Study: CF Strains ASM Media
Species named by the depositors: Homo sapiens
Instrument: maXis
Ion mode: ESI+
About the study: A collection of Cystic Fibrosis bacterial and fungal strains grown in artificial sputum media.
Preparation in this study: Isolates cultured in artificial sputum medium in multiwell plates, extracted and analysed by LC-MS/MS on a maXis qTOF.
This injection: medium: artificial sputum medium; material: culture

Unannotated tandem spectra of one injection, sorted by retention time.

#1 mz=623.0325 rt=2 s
>50% | 540.002,623.041
10-50% | 416.979,393.967,478.999,558.017,352.941,266.944,132.986,477.992,351.962,452.121,559.031,277.008,230.992,247.970,281.966,311.951,354.947,289.942,475.990,331.956,455.990,457.982,395.970

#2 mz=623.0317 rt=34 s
>50% | 540.002,623.033
10-50% | 455.990,558.019,477.990,475.994,351.955,542.013,292.920,311.954,541.000,246.969,267.990,620.255,102.035,181.956,206.091,539.032,290.923
<10% | 393.980,415.972,457.989,309.952,414.964,373.975,413.978

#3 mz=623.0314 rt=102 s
>50% | 623.029,540.005
10-50% | 477.980,455.987,353.952,558.014,476.994,415.974,352.012,475.990,393.968,413.965,497.999,290.925,125.995,225.971,390.931,172.992,247.979,474.120,245.260,395.966,254.933,289.943,351.955,393.999,331.972,226.973

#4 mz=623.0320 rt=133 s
>50% | 623.030,540.005
10-50% | 477.989,351.958,393.970,558.013,413.977,541.011,353.950,290.011,415.970,394.974,125.993,456.001,248.988,516.149,558.105,469.699,291.945,500.704,527.584,267.936,285.949,593.078,246.913,331.957,93.078,146.004

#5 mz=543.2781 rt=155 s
>50% | 359.156,227.104,244.094
10-50% | 199.109,227.070,138.053,200.112,146.033,360.161,313.152,341.140,195.109,86.097,346.157,245.070,263.103,181.139,245.098,257.070,287.069,318.072,342.125,433.144,84.042,147.010,175.117,444.202,129.107

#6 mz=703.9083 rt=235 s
>50% | 120.080
10-50% | 242.186,136.076,486.281,454.258,129.102,244.138,352.195,353.214,88.051,185.077,387.201,629.353,106.049,225.165,479.220,188.104,569.324,180.064,514.259,520.235,243.132,333.181,156.080,173.141,242.133,245.169,498.239

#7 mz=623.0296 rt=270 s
>50% | 623.033,540.005,558.022
10-50% | 415.979,393.970,540.997,477.997,129.102,351.960,137.084,177.055,51.912,603.131,348.143,227.183,281.052,102.053,413.973,455.986,485.021,212.154,413.263,142.082,209.968,254.920,438.780,168.001,206.146

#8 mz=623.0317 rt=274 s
>50% | 623.032,540.007
10-50% | 477.994,287.947,331.950,129.103,558.012,541.015,475.995,393.972,394.978,86.095,395.963,351.237,169.015,144.987,456.991,376.290,381.245,390.881,415.968,440.177,104.053,458.109,372.804,396.006,414.964,158.809

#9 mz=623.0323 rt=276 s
>50% | 540.004,477.986,623.032
10-50% | 393.970,558.019,455.987,179.167,134.061,309.131,194.191,332.932,411.971,476.004,262.111,496.028,102.051,130.102,415.981,272.977,374.975,238.217,157.045,125.991,136.076,287.946,317.080,419.448,457.986

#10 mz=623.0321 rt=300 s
>50% | 623.031,540.005
10-50% | 477.987,475.073,125.993,558.006,123.997,472.905,292.154,229.080,462.959,127.089,225.995,429.292,616.320,351.956,400.906,136.078,419.009,542.006,578.984,529.288,112.115,288.155,412.019,477.303,183.148,129.102

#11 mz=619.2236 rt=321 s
>50% | 540.009,349.004
10-50% | 476.008,289.946,129.101,520.004,357.200,142.943,310.762,131.029,477.997,428.976,267.939,478.981,315.009,257.105,353.947,468.894,175.032,210.919,213.180,256.955,329.987,509.012,357.009,408.830,469.914,319.190

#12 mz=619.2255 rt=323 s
>50% | 540.010,331.956
10-50% | 349.005,150.135,270.984,373.977,215.205,303.145,411.148,107.043,457.990,211.145,292.926,387.144,250.827,320.167,477.985,321.994,527.342,558.019,589.260,351.963,411.447,237.144,247.986,562.223,605.477,208.975

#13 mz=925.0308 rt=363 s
>50% | 922.006
10-50% | 923.012
<10% | 343.136,438.256,187.099,269.999,921.070,599.335,705.585,717.095,457.322,263.171,791.898,922.361,130.105,263.126,427.223,504.813,281.046,80.944,836.079,391.081,849.096,744.988,825.753,404.920,782.072,918.399

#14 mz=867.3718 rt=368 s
>50% | 453.168
10-50% | 454.169,455.169
<10% | 456.174

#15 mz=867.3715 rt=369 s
>50% | 453.167
10-50% | 454.170,455.169
<10% | 437.192,456.169,454.231,329.900

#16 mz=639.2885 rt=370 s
>50% | 313.274
10-50% | 314.275,437.189,109.098,173.021
<10% | 257.247,438.201,155.009,264.938,121.104,275.258,545.285,85.104,123.116,151.150,111.116,291.007,249.158,369.029,86.103,215.216,207.066,229.047,239.243,418.167,225.058,97.102,156.050

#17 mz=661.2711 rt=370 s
>50% | 349.004,437.193
10-50% | 313.273,314.276,256.953,438.198,176.994,337.274,217.119,299.260,281.139,511.086,285.197,251.025,350.009,197.128,299.133,315.288,590.515,564.998,127.037,63.898,661.268,269.035,97.098,339.284,195.054,351.009

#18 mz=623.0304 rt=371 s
>50% | 540.006
10-50% | 623.034,477.987,331.957,299.259,437.191,155.012,414.994,455.981,109.026,290.007,373.959,552.788,583.071,98.990,541.007,276.188,289.938,324.141,397.023,208.958,291.936,416.234,572.178,558.003,205.008,219.142,229.080

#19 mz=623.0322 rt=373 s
>50% | 623.030,299.256
10-50% | 437.200,247.056,498.944,209.130,300.117,439.209,360.804,475.992,313.275,613.594,201.074,231.052,452.155,254.932,485.230,515.982,449.260,314.272,345.123,379.299,582.960,358.237,297.074,334.952,183.113,335.210

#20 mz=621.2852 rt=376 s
>50% | 540.007,313.273
10-50% | 478.986,475.994,236.946,337.168,249.180,484.943,289.945,89.063,213.058,271.927,351.971,437.965,558.016,257.163,575.184,309.954,337.957,358.152,534.423,343.122,208.967,379.192,287.946,299.257,270.033,360.884

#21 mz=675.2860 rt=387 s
>50% | 349.006,327.290
10-50% | 256.955,176.996,194.997,350.005
<10% | 524.055,187.873,197.167,253.247,675.290,199.168,276.030,328.291,271.255,352.221,146.877,357.145,235.235,206.854,329.333,331.002,332.000,333.092,356.779,367.896,505.305,197.010

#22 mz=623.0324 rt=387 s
>50% | 540.006,558.016
10-50% | 623.031,413.975,333.945,184.037,515.025,213.157,84.080,393.964,211.038,267.094,308.268,293.852,295.193,501.020,352.023,371.148,395.959,181.032,332.940,173.013,477.985,124.108,621.427,307.187,351.952,299.261

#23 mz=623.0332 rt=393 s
>50% | 540.008,623.026,477.994
10-50% | 211.038,455.998,266.993,125.986,449.248,310.016,273.191,267.946,415.781,475.991,476.036,173.016,351.994,520.077,155.021,290.932,341.203,558.014,400.732,563.199,105.002,268.988,393.963,349.953,375.962

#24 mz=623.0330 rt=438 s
>50% | 393.969,540.008,623.035,475.992,558.025,413.974,379.144
10-50% | 602.029,246.092,151.945,621.399,415.973,621.121,260.835,227.954,393.841,269.934,330.944,338.088,457.992,609.294,225.971,318.199,374.022,391.974,477.984,533.279,188.003

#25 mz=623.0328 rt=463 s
>50% | 623.032,540.004
10-50% | 620.440,393.972,477.993,413.987,164.925,413.279,493.948,437.985,227.996,439.151,614.629,620.089,394.972,289.944,602.024,125.988,184.966,331.954,248.919,352.019,411.975,448.759,396.972,602.405,269.951,193.019

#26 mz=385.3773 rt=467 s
>50% | 324.325
10-50% | 325.328,217.093,189.065,202.101,111.109,95.085,194.050
<10% | 291.231,203.069,293.174,328.094,81.067,185.071,77.035,342.194,266.922,164.926,329.099,324.682

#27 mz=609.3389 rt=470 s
>50% | 609.337
10-50% | 574.773
<10% | 343.229,291.004,227.165,209.110,314.833,383.165,464.719,123.120,164.933,177.132,395.326,347.155,492.889,115.960,315.811,455.039,294.207,249.073,350.864,378.920,248.995,373.403,607.240,304.972,283.759,488.666

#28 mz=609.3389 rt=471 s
>50% | 609.338
<10% | 399.272,271.115,301.179,129.073,493.330,155.108,403.382,386.179,311.249,315.030,163.081,453.128,309.841,249.183,264.783,476.240,399.014,211.208,568.974,607.331,425.865,432.239,313.272,374.087,601.717,501.959,83.893

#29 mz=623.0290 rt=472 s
>50% | 540.005,619.435
10-50% | 456.978,186.958,457.982,285.946,558.009,153.072,144.990,521.047,536.377,191.101,455.992,559.013,535.848,392.978,479.011,424.668,559.107,169.957,290.939,317.212,200.854,288.928,396.952,261.899,231.143,435.983

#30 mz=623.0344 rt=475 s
>50% | 540.001,623.031,477.989,541.014,289.941
10-50% | 457.992,222.877,177.077,311.020,336.964,412.007,448.321,558.032,393.974,269.934,303.692,226.172,275.901,127.991,479.009,394.765,478.955,299.267,396.976,330.999,311.937,240.884,421.283

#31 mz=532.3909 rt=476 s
>50% | 532.386,289.098,289.937,242.284,243.275,261.854,404.281,123.118,209.982,273.191,145.136,466.096,251.161,233.124
10-50% | 309.170,244.869,386.437,262.047,274.092,523.319,76.991

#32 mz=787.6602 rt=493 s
>50% | 184.074
10-50% | 342.720,265.249,787.658,690.640,605.548,185.071,451.737,438.864,339.347,628.909
<10% | 274.131,588.315,647.605,109.026,307.825,503.229,396.837,151.008,490.663,539.780,617.175,689.641,689.687,347.958,455.322,579.520,640.824

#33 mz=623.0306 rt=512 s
>50% | 623.032
10-50% | 540.004,477.985,184.078,457.982,558.013,446.812,395.959,621.444,333.951,415.969,144.115,290.207,254.917,314.174,331.967,306.950,393.972,398.967,561.361,414.036,320.811,353.263,391.976,475.987,477.130,619.442,323.255

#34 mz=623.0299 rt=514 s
>50% | 415.976,623.035,345.238,539.999
10-50% | 331.954,422.026,203.160,395.975,584.157,197.969,503.828,205.957,380.361,424.324,541.008,557.989,604.319,166.033,200.978,206.997,413.987,89.059,233.072,246.919,292.001,404.989,343.162,242.290

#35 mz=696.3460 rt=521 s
>50% | 659.287
10-50% | 581.242,637.304,638.310,660.290
<10% | 525.185,583.242,123.116,393.094,526.180,639.306,442.540,525.094,580.918,582.245,639.346,579.558,621.513,178.112,339.241,262.114,210.169,319.335,601.517,650.989,570.226,133.106,337.025

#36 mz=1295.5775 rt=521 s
>50% | 659.284
10-50% | 637.303,660.286,638.313,659.398,654.339,661.295
<10% | 637.387,660.416,329.135,659.571,523.487,656.865,851.682,368.281,640.286,659.798,757.361,777.232,365.057,632.023,659.154,678.323,723.011,977.427,567.651,658.211,718.247

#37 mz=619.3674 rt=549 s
>50% | 540.011,619.365,138.059,311.993,274.925,280.793,616.587
10-50% | 571.309,117.095,391.970,89.059,356.960,540.104,331.024,349.956,387.113,321.160,475.997,290.922,558.013,322.240,392.738,204.969,291.957,476.839,540.136,617.402,202.857

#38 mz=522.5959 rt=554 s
>50% | 522.598
10-50% | 481.243
<10% | 403.318,270.317,135.003,278.154,513.393,95.085,97.104,495.142,451.399,516.339,261.211,437.935,443.209,183.051,381.304,289.960,184.895,283.039,184.075,253.940,303.141,168.104,386.276,515.680,520.575,380.923

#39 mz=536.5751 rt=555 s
>50% | 536.574
10-50% | 284.300,268.187,282.284,127.080,215.036,390.908,149.109,277.045,387.238,423.112,184.885,121.101,114.126,170.962,271.317,283.283,244.871,111.116,202.101
<10% | 298.161,256.271,130.123,177.129,242.296,247.013,340.355,310.345

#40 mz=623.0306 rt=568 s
>50% | 540.002,623.031
10-50% | 456.362,227.957,332.947,412.028,452.510,620.376,87.044,433.976,413.973,274.951,365.255,354.938,577.350,455.997,204.065,463.148,188.959,558.024,621.406,264.269,276.109,282.274,396.992,216.923,475.987,255.088

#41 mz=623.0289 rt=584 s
>50% | 623.036,540.005,558.013
10-50% | 621.435,184.887,99.079,415.965,429.280,166.005,284.291,311.305,149.031,475.995,147.116,478.106,527.350,477.979,581.464,165.928,351.963,586.339,223.011,268.923,619.601,427.980,613.363,211.089,374.110

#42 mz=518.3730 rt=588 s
>50% | 361.193,362.193,305.130,249.064,417.255
10-50% | 151.116,192.163,310.316,80.944,422.912,241.017,473.311,516.368,270.277,271.222,284.304,191.907,363.194,421.197,495.358,476.027,95.083,132.099,360.978,207.051,257.095,270.326,481.381

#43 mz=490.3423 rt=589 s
>50% | 361.192
10-50% | 305.129,417.260,362.197,249.070,363.205,473.319
<10% | 146.829,101.071,205.125,460.047,306.139,174.875,362.267,418.326,173.039,381.796,184.977,245.142,250.065,469.953,277.962,418.251,155.946,317.912,488.375,305.058,305.180

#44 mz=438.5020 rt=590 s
>50% | 438.501
10-50% | 87.046,214.251,186.187,387.328,356.302,181.152,240.274,401.285,250.974
<10% | 286.255,376.401,108.073,118.062,149.126,435.236

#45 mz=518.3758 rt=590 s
>50% | 362.186,516.359,516.623,417.263,416.356,179.063,142.096,149.133,81.075,515.344,492.108,419.225,420.850,241.196,382.927,516.316,162.054,202.110,469.363,184.890,190.914,386.163,293.167,418.256,515.526
10-50% | 361.196,379.013,214.232

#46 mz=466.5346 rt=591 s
>50% | 466.536
<10% | 194.918,253.206,269.275,156.995,97.120,184.896,464.526,267.032,151.106,242.282,288.692,228.203,239.150,258.899,264.049,464.363,383.363,395.440,429.317,197.080,184.075,240.274,447.429,431.329,174.026,255.139,282.043

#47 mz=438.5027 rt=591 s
>50% | 438.504
10-50% | 332.312,299.105,165.074,182.898,186.217,305.006,353.359,198.218,190.969,184.890,151.106,352.012,398.395,436.493,214.255,410.286
<10% | 149.024,182.946,402.049,355.245,166.092,240.234,373.022,228.233,409.747,83.039

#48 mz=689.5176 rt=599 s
>50% | 689.513
10-50% | 686.435,522.586,145.088,108.092,687.511,342.769,203.125,499.224,233.218,191.118,549.484,357.113,676.273,157.134,546.381,101.095,645.522,477.307
<10% | 179.100,533.335,584.386,239.098,313.261,481.311,237.217,293.181,685.033

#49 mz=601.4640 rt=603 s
>50% | 601.466
10-50% | 284.814,89.074,133.083,243.213,371.163,286.302,85.097,261.137,227.126,463.186,217.116,250.971,259.152,468.678,481.250
<10% | 203.117,284.289,599.135,438.014,597.419,263.155,310.302,391.026,178.906,264.171,375.206,321.096

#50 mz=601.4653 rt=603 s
>50% | 601.465
10-50% | 599.349,117.049,468.334,243.287,309.201,287.130,516.990,538.349,520.757,316.072,433.161
<10% | 263.823,425.405,555.292,215.126,119.089,387.207,177.132,286.837,413.283,332.987,229.144,299.260,475.273,486.326,539.263,167.108

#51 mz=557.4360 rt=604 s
>50% | 557.438
10-50% | 409.188,113.098,89.059,227.138,283.839
<10% | 87.042,136.092,209.130,177.110,132.103,198.865,399.217,497.547,330.995,250.244,196.865,265.142,305.208,269.099,555.573,239.166,325.015,173.100,313.279,329.200,282.320,355.062
